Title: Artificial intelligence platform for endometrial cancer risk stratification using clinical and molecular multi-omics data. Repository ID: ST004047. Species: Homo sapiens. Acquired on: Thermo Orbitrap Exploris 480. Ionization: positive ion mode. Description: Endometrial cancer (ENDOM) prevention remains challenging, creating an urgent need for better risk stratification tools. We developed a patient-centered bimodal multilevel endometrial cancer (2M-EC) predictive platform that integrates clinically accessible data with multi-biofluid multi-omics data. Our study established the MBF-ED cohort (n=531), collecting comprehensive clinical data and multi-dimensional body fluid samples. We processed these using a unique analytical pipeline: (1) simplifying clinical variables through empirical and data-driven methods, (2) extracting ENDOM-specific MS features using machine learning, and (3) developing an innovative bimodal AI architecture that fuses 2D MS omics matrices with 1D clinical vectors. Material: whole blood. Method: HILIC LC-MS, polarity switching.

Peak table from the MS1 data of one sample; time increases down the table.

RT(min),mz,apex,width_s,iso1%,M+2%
0.65,528.410,6.1e6,3,25,-
0.65,642.515,4.8e6,3,49,-
0.65,363.213,3.5e6,2,-,-
0.65,423.359,3.1e6,2,-,-
0.65,180.175,3.1e6,4,-,-
0.65,456.353,3.0e6,3,-,-
0.65,577.371,2.7e6,3,-,-
0.65,561.397,2.4e6,3,-,-
0.65,205.097,2.4e6,5,-,-
0.65,634.453,2.3e6,3,-,-
0.65,420.346,2.2e6,3,-,-
0.65,344.316,2.0e6,3,-,-
0.65,331.129,1.4e6,4,-,-
0.65,386.327,9.6e5,5,-,-
0.65,442.161,7.3e5,3,-,-
0.66,677.545,5.7e6,2,-,-
0.66,343.086,4.3e6,2,-,-
0.66,303.232,4.3e6,6,19,-
0.66,210.185,4.2e6,14,-,-
0.66,405.159,2.7e6,3,-,-
0.66,199.169,2.7e6,3,-,-
0.66,207.092,2.6e6,3,-,-
0.66,597.457,2.5e6,3,-,-
0.66,128.045,2.1e6,3,-,-
0.66,699.530,2.0e6,2,-,-
0.66,415.357,1.9e6,5,40,-
0.66,188.071,1.7e6,5,-,-
0.66,409.343,1.7e6,3,-,-
0.66,239.198,1.5e6,3,-,-
0.66,269.129,1.4e6,5,-,-
0.66,564.169,1.4e6,3,-,-
0.66,133.065,1.4e6,4,-,-
0.66,366.300,1.2e6,5,-,-
0.66,460.351,1.1e6,5,-,-
0.66,341.113,8.7e5,4,-,-
0.66,194.118,7.5e5,7,-,-
0.66,364.284,7.4e5,4,-,-
0.66,302.139,6.8e5,3,-,-
0.66,280.191,6.7e5,3,-,-
0.68,431.206,6.1e6,3,23,-
0.68,586.453,5.4e6,3,-,-
0.68,316.285,4.9e6,3,19,-
0.68,203.082,4.2e6,3,-,-
0.68,621.397,4.2e6,3,-,-
0.68,281.227,3.7e6,3,-,-
0.68,476.264,3.7e6,3,-,-
0.68,686.542,3.7e6,3,-,-
0.68,618.509,3.6e6,2,-,-
0.68,297.133,3.3e6,4,-,-
0.68,450.369,2.9e6,4,-,-
0.68,605.424,2.5e6,3,-,-
0.68,500.379,2.4e6,3,-,-
0.68,198.149,2.2e6,4,-,-
0.68,308.222,2.2e6,3,-,-
0.68,274.192,2.1e6,3,-,-
0.68,448.233,1.6e6,3,-,-
0.68,134.071,1.2e6,4,-,-
0.68,187.087,1.0e6,6,-,-
0.68,336.135,9.3e5,3,-,-
0.68,721.512,8.6e5,3,-,-
0.68,453.188,8.3e5,3,-,-
0.68,199.144,6.3e5,4,-,-
0.68,153.127,5.7e5,6,-,-
0.68,148.087,5.6e5,5,-,-
0.69,572.437,5.7e6,3,-,-
0.69,288.290,5.5e6,3,-,-
0.69,336.253,4.1e6,3,-,-
0.69,130.065,4.1e6,5,-,-
0.69,137.071,3.5e6,4,-,-
0.69,271.238,3.5e6,3,-,-
0.69,678.479,3.4e6,3,-,-
0.69,221.092,2.3e6,5,-,-
0.69,417.373,2.0e6,7,24,-
0.69,354.264,1.8e6,3,-,-
0.69,169.134,1.5e6,11,-,-
0.69,163.098,1.5e6,3,-,-
0.69,407.352,1.4e6,6,-,-
0.69,196.170,1.2e6,3,-,-
0.69,301.216,1.1e6,6,-,-
0.69,99.055,1.1e6,6,-,-
0.69,166.159,9.6e5,3,-,-
0.69,180.138,9.0e5,5,-,-
0.69,432.355,8.7e5,7,-,-
0.69,114.066,7.9e5,9,-,-
0.69,157.076,7.4e5,5,-,-
0.69,449.399,6.3e5,5,-,-
0.69,113.046,6.2e5,4,-,-
0.69,139.112,5.9e5,7,-,-
0.69,205.122,5.3e5,6,-,-
0.70,146.060,5.5e6,3,-,-
0.70,186.113,5.4e6,3,-,-
0.70,730.567,4.3e6,3,-,-
0.70,544.407,3.5e6,3,-,-
0.70,370.257,2.8e6,3,-,-
0.70,451.377,2.3e6,3,-,-
0.70,136.062,2.2e6,6,-,-
0.70,436.353,2.1e6,3,-,-
0.70,381.312,2.0e6,4,-,-
0.70,310.201,1.9e6,3,-,-
0.70,86.060,1.6e6,3,-,-
0.70,255.113,1.5e6,5,-,-
0.70,385.274,1.4e6,3,-,-
0.70,169.076,1.3e6,3,-,-
0.70,459.345,1.2e6,7,-,-
0.70,147.055,1.2e6,5,-,-
0.70,88.076,9.5e5,5,-,-
0.70,211.144,9.5e5,3,-,-
0.70,220.108,8.4e5,4,-,-
0.70,148.039,7.9e5,6,-,-
0.70,247.094,7.2e5,3,-,-
0.71,616.463,5.0e6,3,-,-
0.71,437.399,2.6e6,3,-,-
0.71,435.384,2.4e6,6,25,-
0.71,437.359,1.6e6,3,-,-
0.71,134.063,1.2e6,3,-,-
0.71,323.092,1.0e6,3,-,-
0.71,268.228,8.4e5,5,-,-
0.72,674.505,5.2e6,2,-,-
0.72,415.321,5.1e6,3,-,-
0.72,671.496,4.5e6,4,-,-
0.72,433.331,4.4e6,3,-,-
0.72,421.368,3.9e6,5,28,-
0.72,306.279,3.2e6,3,-,-
0.72,282.279,3.1e6,3,-,-
0.72,623.503,2.3e6,3,41,-
0.72,599.503,2.0e6,4,32,-
0.72,423.346,1.3e6,5,-,-
0.72,441.336,1.2e6,5,-,-
0.72,149.082,7.4e5,4,-,-
0.73,407.389,5.3e6,3,-,-
0.73,660.489,4.4e6,3,-,-
0.73,423.383,4.1e6,4,-,-
0.73,766.532,3.4e6,3,-,-
0.73,335.258,3.0e6,3,-,-
0.73,427.320,2.6e6,3,-,-
0.73,463.376,2.3e6,5,-,-
0.73,108.056,2.1e6,3,-,-
0.73,317.247,1.7e6,3,-,-
0.73,136.087,1.7e6,3,-,-
0.73,265.253,1.5e6,3,-,-
0.73,409.368,8.8e5,5,-,-
0.73,525.466,8.1e5,3,-,-
0.73,473.325,8.1e5,3,-,-
0.73,474.306,7.4e5,3,-,-
0.73,84.081,6.7e5,29,-,-
0.73,485.325,6.2e5,3,-,-
0.74,114.091,6.0e6,3,-,-
0.74,543.477,4.2e6,3,46,-
0.74,95.061,1.6e6,4,-,-
0.74,389.305,9.2e5,3,-,-
0.75,289.216,5.5e6,2,-,-
0.75,431.315,2.3e6,3,31,-
0.75,173.071,2.3e6,5,-,-
0.75,285.124,1.6e6,3,-,-
0.75,315.195,1.6e6,3,-,-
0.76,465.356,2.6e6,3,-,-
0.78,595.421,4.9e6,4,-,-
0.78,84.509,4.2e6,5,-,-
0.78,858.598,4.0e6,3,-,-
0.79,797.586,5.6e6,3,-,-
0.79,86.097,4.7e6,3,-,-
0.79,84.062,4.6e6,2,-,-
0.79,846.538,3.6e6,3,-,-
0.83,824.554,1.3e6,5,-,-
0.83,415.357,9.9e5,4,-,-
0.83,433.368,9.5e5,3,-,-
0.84,217.105,5.2e6,13,-,-
0.84,688.520,9.8e5,3,-,-
0.84,270.279,8.6e5,2,-,-
0.84,556.443,7.4e5,22,-,-
0.84,677.450,7.3e5,4,-,-
0.84,644.494,5.6e5,6,-,-
0.84,415.211,5.6e5,5,-,-
0.85,547.219,6.0e6,7,34,-
0.85,639.447,2.2e6,4,33,-
0.85,233.079,8.1e5,5,-,-
0.85,263.176,7.8e5,5,-,-
0.87,530.192,1.2e6,6,-,-
0.87,227.176,5.6e5,24,-,-
0.89,242.284,1.4e6,3,-,-
0.89,118.086,1.1e6,13,-,-
0.89,138.091,8.5e5,7,-,-
0.89,335.200,5.5e5,7,-,-
0.90,244.264,1.7e6,4,-,-
0.90,191.082,1.3e6,35,-,-
0.90,174.079,1.2e6,9,-,-
0.90,240.152,9.3e5,14,-,-
0.90,620.525,8.0e5,13,-,-
0.90,318.173,6.6e5,5,-,-
0.90,367.284,6.0e5,5,-,-
0.90,137.045,5.9e5,27,-,-
0.91,661.460,2.5e6,4,65,-
0.91,642.566,1.6e6,6,41,-
0.92,281.248,2.8e6,9,24,-
0.92,86.097,1.8e6,3,-,-
0.92,490.459,1.3e6,5,-,-
0.92,253.253,1.2e6,7,-,-
0.92,175.034,1.1e6,9,-,-
0.92,137.071,7.8e5,7,-,-
0.92,621.498,6.0e5,5,-,-
